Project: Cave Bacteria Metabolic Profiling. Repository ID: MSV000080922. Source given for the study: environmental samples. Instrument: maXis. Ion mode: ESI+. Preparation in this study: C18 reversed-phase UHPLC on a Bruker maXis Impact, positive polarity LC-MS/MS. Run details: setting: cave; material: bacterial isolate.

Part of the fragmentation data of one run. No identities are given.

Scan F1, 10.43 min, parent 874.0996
874.101 100
505.326 8
157.104 7
117.091 7
447.294 6
621.424 6
389.247 6
233.173 6
563.373 5
679.461 5
186.123 5
872.586 5
313.193 4
291.218 4
737.500 4
619.390 4
215.143 4
738.509 4
487.324 4
564.384 3
99.077 3
175.129 3
853.580 3
622.425 3
854.594 2
123.055 2
864.062 2
764.519 2

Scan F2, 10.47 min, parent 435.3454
364.263 100
306.218 50
365.263 35
366.260 29
433.255 27
149.025 23
307.227 21
259.067 16
325.240 15
435.345 14
293.178 14
158.994 14
418.338 14
146.983 13
244.140 13
303.224 13
271.210 13
231.923 13
233.083 12
284.234 12
313.165 11
190.010 11
217.207 11
339.240 11
343.223 11
141.086 11
232.147 11
364.319 11

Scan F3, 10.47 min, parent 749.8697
108.084 100
117.091 52
353.226 34
621.419 33
175.129 33
157.123 30
255.160 26
563.361 26
87.062 24
233.174 24
116.077 23
747.534 21
447.283 21
157.104 21
100.081 21
137.107 21
311.241 21
434.218 21
711.362 21
413.270 20
349.250 20
101.071 20
448.302 20
177.120 19
186.120 19
99.083 18
166.129 18
215.157 18

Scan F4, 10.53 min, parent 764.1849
764.185 100
505.328 51
737.489 45
175.135 33
467.805 32
563.369 32
438.281 29
496.326 27
117.092 27
447.287 26
119.083 25
409.266 23
379.234 21
525.850 21
525.341 21
621.410 20
380.240 19
679.457 19
190.900 19
99.084 18
670.965 17
429.291 17
497.340 17
561.359 16
95.089 16
761.493 16
157.112 16
349.244 16

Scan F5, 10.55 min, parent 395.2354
322.253 100
395.237 77
284.292 56
354.381 55
158.997 54
349.231 50
134.096 42
323.257 42
233.120 42
324.133 39
184.981 38
198.935 38
229.167 38
185.014 37
303.134 37
151.046 36
173.013 36
349.188 35
351.402 35
223.081 34
131.082 31
91.053 30
109.075 30
321.159 30
393.253 30
133.095 29
284.161 29
164.897 29

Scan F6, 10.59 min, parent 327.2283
327.227 100
325.211 24
115.972 14
233.902 13
209.128 12
256.259 12
215.886 11
238.877 11
235.902 11
212.877 9
261.890 9
210.887 8
281.112 8
220.875 8
217.887 7
156.099 7
74.879 7
261.189 7
263.195 6
163.113 6
239.152 6
277.906 6
202.867 6
214.902 6
243.883 6
146.062 6
214.872 6
215.263 6

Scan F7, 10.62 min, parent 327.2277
327.228 100
325.213 18
115.966 14
233.899 13
238.877 12
215.889 12
217.885 12
256.265 11
220.863 11
240.882 11
192.876 10
232.862 10
118.965 10
236.900 10
210.882 10
230.871 10
228.897 9
261.895 9
212.878 8
222.863 8
286.192 8
257.271 8
116.967 8
285.214 8
174.990 8
223.866 8
243.881 8
193.877 7

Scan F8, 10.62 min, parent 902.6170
902.619 100
447.287 12
505.329 8
621.411 8
389.253 7
737.490 7
679.462 6
175.131 5
157.122 5
563.380 5
115.076 5
796.547 5
506.350 4
853.569 4
331.203 4
186.126 4
117.090 4
371.234 3
233.177 3
368.759 3
564.370 3
467.407 3
119.096 3
900.125 3
99.084 3
158.128 3
533.429 3
795.534 3

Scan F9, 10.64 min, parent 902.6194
902.621 100
563.374 10
621.423 10
447.288 7
505.336 7
795.541 7
679.456 6
117.091 6
564.376 5
737.495 5
186.127 5
853.578 4
175.135 4
215.142 4
99.079 4
389.253 4
101.097 4
273.180 4
233.176 3
264.183 3
331.204 3
738.492 3
623.424 3
603.395 3
157.103 3
561.365 3
255.152 3
291.217 3

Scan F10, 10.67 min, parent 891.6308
117.091 100
175.132 82
679.461 77
389.248 66
157.125 62
186.122 55
233.172 50
115.075 50
447.285 48
621.421 48
331.207 46
737.493 41
796.549 40
505.328 39
777.521 36
563.378 30
735.493 30
448.293 29
197.115 26
206.139 26
503.308 26
390.249 25
507.334 25
313.196 25
157.101 24
331.252 24
235.158 23
853.587 23

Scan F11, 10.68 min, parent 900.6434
621.419 100
679.460 78
117.091 71
737.497 66
447.293 63
186.123 59
563.378 53
175.133 52
505.328 50
244.167 47
389.251 43
157.122 38
795.550 36
291.211 34
854.603 33
564.379 31
215.145 31
157.106 31
273.695 30
853.583 30
115.076 29
206.141 28
331.247 28
738.506 27
204.154 27
233.174 26
273.196 26
622.409 25

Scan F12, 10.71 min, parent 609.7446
609.744 100
371.240 15
438.285 14
313.205 13
563.375 13
389.253 11
496.331 11
409.265 11
331.203 11
458.315 10
505.334 10
447.286 9
157.102 9
175.139 8
291.193 8
429.293 8
220.217 8
238.240 8
410.261 8
115.074 8
233.175 8
308.119 8
329.195 8
445.397 8
466.303 8
487.817 8
88.049 7
350.114 7

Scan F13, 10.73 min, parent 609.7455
609.742 100
563.374 18
438.288 17
447.295 15
389.247 13
487.327 9
545.400 9
115.075 9
390.262 9
505.336 9
352.749 8
175.068 8
327.236 8
607.312 8
355.899 8
163.156 8
245.085 8
351.260 8
409.272 7
497.339 7
380.754 7
401.125 7
525.849 7
101.071 7
175.131 7
322.218 7
327.344 7
575.757 7

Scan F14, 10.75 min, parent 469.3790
469.384 100
287.172 19
199.026 9
385.187 7
467.250 7
299.212 6
238.167 6
378.870 6
421.259 6
186.017 6
339.195 6
186.991 6
423.320 6
374.969 6
419.745 6
190.024 6
213.041 5
341.190 5
109.098 5
207.020 5
243.094 5
466.537 5
137.131 5
211.023 5
265.075 5
200.993 5
229.914 5
134.002 5

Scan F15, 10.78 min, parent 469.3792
469.382 100
287.171 22
104.972 13
339.176 12
174.992 10
185.009 10
155.095 10
199.025 10
466.531 10
171.001 9
200.036 8
167.039 8
205.023 8
340.184 8
180.977 7
467.529 7
170.117 7
213.041 7
133.070 7
166.992 7
183.042 7
229.074 7
319.341 7
104.099 7
395.129 7
343.330 7
184.986 7
256.260 7

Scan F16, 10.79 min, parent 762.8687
438.288 100
467.801 97
525.355 94
117.091 91
447.288 79
380.247 77
737.506 72
389.247 65
186.128 64
438.793 64
157.119 58
679.462 58
323.257 50
488.328 50
717.524 50
554.367 45
142.073 44
195.160 43
429.287 43
671.529 42
350.215 41
371.234 40
505.346 40
738.513 40
267.833 39
409.762 39
302.222 38
342.213 37

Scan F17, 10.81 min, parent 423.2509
198.999 100
176.984 83
158.995 72
189.005 69
170.995 62
186.982 60
173.010 60
174.991 53
131.002 52
165.020 49
184.988 48
116.983 47
126.965 47
118.969 46
169.029 45
185.011 45
98.962 44
157.011 44
362.197 43
179.041 42
181.050 41
229.076 38
359.210 37
195.070 36
142.996 35
421.234 35
146.982 34
164.989 34

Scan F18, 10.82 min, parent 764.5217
764.524 100
496.332 22
583.895 20
737.498 19
717.522 15
117.091 13
505.333 13
717.530 13
293.178 13
467.303 13
409.268 12
525.353 12
380.243 12
203.090 12
313.199 12
82.946 11
582.894 11
447.294 10
583.389 10
197.113 10
371.237 9
621.416 9
351.229 9
738.509 9
640.925 9
496.841 9
115.074 9
155.145 9

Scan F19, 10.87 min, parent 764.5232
764.522 100
525.847 32
525.347 28
438.789 26
583.885 22
467.313 20
505.332 19
342.221 18
496.331 18
447.291 16
524.337 16
583.385 16
157.121 15
429.296 14
679.461 14
603.534 13
157.101 13
270.190 13
155.073 12
718.528 12
288.166 12
438.283 12
111.122 11
439.783 11
352.222 11
760.861 11
108.087 11
576.888 11

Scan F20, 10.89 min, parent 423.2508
189.004 100
184.985 84
170.995 81
213.043 69
199.025 59
173.012 59
174.988 56
187.028 54
321.146 53
341.203 50
191.004 44
201.023 42
421.231 42
209.090 40
131.001 40
160.993 40
197.063 39
146.982 38
98.960 38
147.016 37
198.999 37
181.049 37
180.990 37
183.012 37
155.041 35
185.014 35
127.983 34
190.016 34

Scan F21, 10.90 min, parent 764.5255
764.528 100
409.264 27
438.288 24
157.120 23
437.183 20
351.722 18
505.327 17
447.292 17
496.837 16
496.331 15
670.450 15
671.514 14
390.241 14
718.525 14
233.176 14
380.240 14
380.741 14
612.413 14
641.455 14
117.092 13
309.088 12
331.210 12
628.087 12
762.813 12
762.498 11
613.409 11
332.141 11
497.319 10

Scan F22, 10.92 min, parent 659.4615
659.461 100
355.157 5
327.230 5
509.007 5
117.055 4
347.245 4
560.408 4
203.875 4
400.453 4
177.044 4
271.086 4
358.134 4
209.151 4
383.193 4
622.020 4
247.040 4
373.158 4
347.101 4
440.112 4
257.148 3
330.997 3
229.107 3
279.795 3
379.250 3
184.891 3
218.986 3
291.229 3
351.238 3

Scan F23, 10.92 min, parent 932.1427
932.144 100
795.531 10
737.498 10
447.294 9
115.078 8
233.170 8
177.119 8
369.252 8
911.625 8
679.464 7
117.090 7
244.166 7
157.102 7
505.340 7
175.132 6
853.597 6
389.243 6
621.410 6
349.261 6
563.368 6
930.631 6
273.178 6
506.340 5
99.075 5
852.565 5
564.372 5
158.118 5
302.211 5

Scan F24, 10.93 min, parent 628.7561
628.756 100
389.256 33
438.278 30
447.287 26
409.767 24
157.119 24
283.260 22
467.302 22
351.734 21
325.217 20
301.141 19
474.315 18
626.614 16
157.022 16
495.846 16
186.121 15
382.116 15
574.871 15
624.168 15
408.254 15
183.053 14
327.227 14
379.226 14
313.196 14
612.912 14
190.896 14
497.312 13
516.845 13

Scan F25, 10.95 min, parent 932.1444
932.144 100
505.330 13
737.497 11
930.623 10
117.091 9
447.288 9
795.556 9
233.175 7
157.120 7
679.463 7
186.124 6
390.254 6
622.430 6
796.543 6
157.102 5
331.214 5
621.419 5
215.145 5
563.371 5
680.469 4
506.333 4
389.254 4
564.377 4
912.638 4
175.133 4
738.504 4
97.067 3
293.198 3

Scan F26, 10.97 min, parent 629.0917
629.090 100
447.293 15
621.418 14
157.102 13
503.313 8
380.238 8
467.811 8
525.866 8
380.741 7
505.338 7
313.195 7
389.250 7
496.327 7
175.139 6
331.206 6
409.264 6
332.210 6
321.174 6
626.395 6
627.527 6
293.205 5
250.873 5
117.092 5
202.049 5
381.249 5
487.326 5
467.297 5
213.114 5

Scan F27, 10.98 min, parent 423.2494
170.992 100
185.007 94
158.996 73
167.032 67
341.199 67
189.005 65
153.020 60
174.992 49
118.970 47
157.012 47
173.009 42
171.026 39
359.203 38
227.056 37
117.959 36
143.002 35
122.976 34
199.025 34
381.238 34
209.080 33
321.145 32
176.986 31
225.043 31
160.989 31
377.267 29
213.077 29
155.008 28
152.997 27

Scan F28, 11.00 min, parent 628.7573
628.757 100
447.290 21
117.091 17
438.786 15
389.252 14
467.306 14
554.378 14
496.327 13
564.372 13
563.370 12
438.284 10
186.123 10
380.243 10
583.371 10
409.260 10
621.414 10
157.124 9
505.335 9
233.169 9
371.237 8
622.425 7
342.224 7
327.231 7
545.374 7
195.061 7
458.316 7
313.206 7
350.721 7

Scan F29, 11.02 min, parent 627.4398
621.413 100
563.367 79
389.247 67
467.308 66
624.031 63
117.091 57
505.330 46
447.296 45
625.394 42
380.240 42
625.030 40
554.378 40
175.135 38
542.006 37
273.187 36
351.230 36
496.833 34
506.350 33
467.808 32
409.263 32
313.199 31
438.286 30
380.743 30
331.215 29
496.867 28
313.702 27
619.430 27
262.133 27

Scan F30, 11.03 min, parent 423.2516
173.011 100
341.196 81
184.985 73
172.990 60
170.997 59
167.038 55
199.004 53
421.203 52
175.009 51
421.231 51
158.995 50
189.005 49
174.990 48
359.208 47
377.224 46
131.002 44
171.045 44
154.988 41
156.979 41
146.979 40
185.011 39
213.047 37
177.004 37
199.024 37
160.976 36
187.009 35
116.974 34
178.997 34

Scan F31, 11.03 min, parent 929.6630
117.090 100
186.124 66
737.499 56
563.373 56
233.176 53
447.292 50
679.464 46
215.147 46
505.333 46
175.132 44
115.076 43
621.416 42
795.544 41
389.250 37
738.504 37
99.080 37
302.201 33
853.573 33
561.358 32
157.104 32
157.122 31
331.212 28
912.610 26
506.334 26
177.120 25
313.198 25
244.164 25
796.534 25

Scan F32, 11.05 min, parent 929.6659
186.123 100
621.414 75
679.459 72
795.544 71
447.292 64
233.171 62
117.091 60
175.134 59
563.374 57
505.329 49
853.580 45
215.144 43
389.253 38
796.549 38
622.421 38
487.319 35
99.082 34
738.507 34
737.501 33
680.464 32
87.043 31
157.118 31
313.194 31
115.075 30
273.194 28
564.380 26
206.137 26
291.221 24

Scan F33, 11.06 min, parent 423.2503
185.011 100
158.995 63
181.053 58
189.005 51
341.196 49
118.968 46
167.037 46
174.987 46
199.025 45
227.055 45
221.058 44
361.198 43
421.234 40
186.984 39
184.984 39
177.005 37
249.122 35
271.099 35
343.195 34
359.210 34
203.021 33
167.010 32
157.011 31
321.144 31
154.997 30
126.972 30
187.024 30
200.994 30

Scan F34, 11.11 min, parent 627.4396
624.033 100
447.295 66
625.031 63
389.250 60
438.285 60
496.320 52
505.329 42
155.084 41
233.175 34
542.029 34
487.327 34
313.200 33
97.067 33
623.384 31
448.296 31
390.251 30
625.632 30
409.268 30
615.276 29
115.075 29
327.230 29
380.254 29
400.266 28
516.267 27
99.079 27
397.269 27
505.404 27
446.268 26

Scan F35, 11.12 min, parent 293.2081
117.959 100
115.965 82
133.975 28
119.954 25
247.962 23
135.970 19
211.945 18
116.968 16
128.073 12
205.168 12
187.114 11
107.071 11
291.261 10
156.988 10
293.210 10
109.100 10
229.956 10
262.876 10
193.072 10
221.887 10
134.961 9
283.040 9
150.101 9
248.122 9
138.069 9
280.188 9
253.078 9
226.871 9

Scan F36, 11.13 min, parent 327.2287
327.228 100
115.964 37
192.871 22
215.888 18
220.867 17
210.879 15
235.894 14
238.881 14
243.885 14
228.897 13
233.899 11
116.970 11
325.210 11
261.895 10
217.884 10
230.864 9
222.861 9
230.890 8
221.867 8
117.959 7
202.869 7
126.967 6
246.904 6
263.890 6
216.889 5
164.003 5
251.911 5
237.899 5

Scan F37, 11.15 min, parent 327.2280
327.228 100
238.877 26
230.865 19
243.885 19
261.893 16
215.891 15
228.893 13
233.898 12
222.864 11
235.896 10
325.213 9
217.884 9
194.876 9
192.874 9
212.882 9
220.870 8
216.889 7
210.886 7
158.963 7
115.963 7
232.872 7
203.858 7
100.954 6
116.972 6
262.905 6
186.221 6
234.896 6
245.881 6

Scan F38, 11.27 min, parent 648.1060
648.107 100
645.485 36
621.413 22
438.283 20
646.487 17
409.768 16
505.327 16
496.331 15
525.350 15
117.091 14
390.251 14
186.122 14
389.251 14
409.273 14
622.421 14
233.175 13
447.286 11
121.068 11
612.410 11
371.245 11
331.215 10
157.103 10
563.366 10
203.091 10
327.226 10
495.353 10
608.422 9
479.330 9

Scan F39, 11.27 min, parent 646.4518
389.255 100
409.262 92
371.237 83
505.332 80
447.294 74
467.813 66
496.345 62
621.421 59
449.288 55
554.367 53
563.373 53
313.202 51
495.319 50
186.120 49
603.383 48
331.213 48
622.414 46
438.287 44
467.304 43
175.130 42
117.094 41
115.076 38
438.791 37
157.117 35
603.529 35
644.624 35
516.344 33
351.236 33

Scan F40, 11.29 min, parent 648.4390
648.440 100
447.291 15
563.377 14
409.267 13
380.243 9
645.501 9
389.251 9
117.091 8
186.125 8
646.496 8
409.767 7
255.154 7
505.337 7
99.079 7
332.210 6
438.789 6
487.326 6
233.171 5
371.245 5
467.303 5
235.161 5
621.416 5
87.045 5
641.077 5
641.449 5
331.208 5
343.221 5
448.302 5

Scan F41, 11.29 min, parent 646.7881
621.416 100
117.090 91
525.355 77
447.294 71
389.254 64
438.289 61
380.239 49
438.791 49
505.329 46
331.207 45
526.361 44
496.322 43
563.374 43
273.165 42
175.133 40
115.075 40
467.307 39
448.295 39
197.115 38
622.422 37
174.073 36
545.382 35
643.167 35
215.168 33
467.808 33
262.126 32
313.286 32
583.374 32

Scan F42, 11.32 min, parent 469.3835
469.384 100
185.008 17
189.005 14
341.172 12
343.166 11
269.097 11
172.989 11
303.121 10
199.027 10
202.991 10
160.006 10
181.036 10
186.976 10
209.062 10
338.175 10
281.097 9
288.173 9
183.045 9
315.143 9
429.288 9
402.225 9
444.259 9
355.037 8
217.067 8
305.250 8
381.308 8
199.002 8
231.058 8

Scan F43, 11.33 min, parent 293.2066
115.965 100
117.959 34
229.952 19
119.954 17
211.949 14
116.971 13
133.975 13
80.934 11
231.957 10
126.967 9
246.091 8
216.877 8
118.965 8
174.995 8
151.121 7
135.973 7
213.939 7
122.967 7
205.986 7
99.856 7
119.833 7
175.016 7
291.031 7
155.078 6
251.077 6
291.279 6
240.893 6
139.014 6

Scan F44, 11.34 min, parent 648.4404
648.439 100
621.415 12
505.333 10
409.272 9
389.249 8
380.249 8
447.289 8
313.201 7
563.375 7
186.124 7
255.154 6
561.364 5
467.802 5
645.481 5
117.091 5
495.308 5
331.206 5
381.242 5
351.226 5
612.412 5
371.246 4
438.284 4
273.181 4
646.488 4
516.356 4
233.179 4
313.701 4
496.331 4

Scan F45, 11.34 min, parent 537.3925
537.394 100
535.326 24
373.228 9
327.223 7
181.948 7
141.971 6
187.063 6
149.051 6
401.301 6
140.080 6
534.124 6
233.172 6
210.998 6
267.115 6
351.250 6
465.051 6
492.475 6
247.966 6
278.981 6
425.159 6
297.901 5
315.002 5
410.204 5
466.081 5
155.036 5
326.978 5
287.107 5
535.397 5

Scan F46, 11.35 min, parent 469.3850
469.386 100
201.022 11
261.055 10
176.987 10
157.032 9
121.068 8
357.207 8
116.965 8
230.138 8
163.113 8
209.090 8
160.996 8
186.045 8
402.058 8
220.064 8
273.149 8
345.204 8
117.103 8
191.004 8
236.951 8
329.113 8
181.087 7
199.021 7
300.965 7
155.016 7
467.544 7
173.104 7
182.054 7

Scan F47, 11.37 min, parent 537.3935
537.394 100
535.323 25
133.094 5
327.224 3
223.112 3
426.788 3
254.919 3
226.148 3
196.125 3
264.260 3
268.217 3
493.517 3
233.136 3
419.839 3
227.084 3
407.116 3
408.785 3
256.259 3
284.135 3
364.778 3
381.833 3
156.033 3
211.206 3
309.022 3
261.132 2
309.813 2
369.203 2
477.240 2

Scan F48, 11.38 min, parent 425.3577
425.358 100
173.009 29
185.013 29
174.986 25
337.176 21
139.998 21
181.051 17
131.002 17
118.977 15
187.013 14
339.163 14
341.197 12
341.221 12
179.001 12
177.005 11
116.986 11
126.983 11
259.106 11
155.006 11
184.986 11
257.099 11
172.986 11
144.990 11
167.039 11
199.025 10
379.220 10
359.208 10
144.008 10

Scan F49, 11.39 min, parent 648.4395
648.441 100
389.244 12
438.288 11
467.311 9
117.092 9
380.250 8
447.293 7
496.332 7
438.787 7
563.374 6
186.124 6
503.316 6
645.490 6
621.417 6
409.267 6
409.769 5
505.339 5
525.346 5
313.197 5
342.216 4
175.136 4
539.268 4
302.210 4
524.345 4
233.169 4
380.749 4
646.501 4
496.827 4

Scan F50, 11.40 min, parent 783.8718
783.873 100
438.286 24
583.900 14
351.224 13
409.266 13
525.354 13
117.092 12
496.323 12
389.256 11
467.816 11
583.398 11
447.291 11
505.335 10
621.416 9
537.398 9
554.369 8
738.500 8
497.333 8
448.293 8
611.391 8
371.236 8
313.789 8
380.237 8
524.333 7
235.165 7
430.176 7
679.464 7
115.073 7

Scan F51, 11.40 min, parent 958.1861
679.455 100
506.330 99
621.419 93
505.340 92
233.177 83
291.216 79
186.124 75
157.124 70
389.257 65
447.291 64
206.143 63
157.106 60
215.147 58
737.500 56
563.383 52
795.532 51
175.132 51
117.093 46
176.138 44
204.153 40
853.592 40
796.547 37
99.079 36
738.501 36
680.469 35
911.627 34
255.151 32
159.132 32
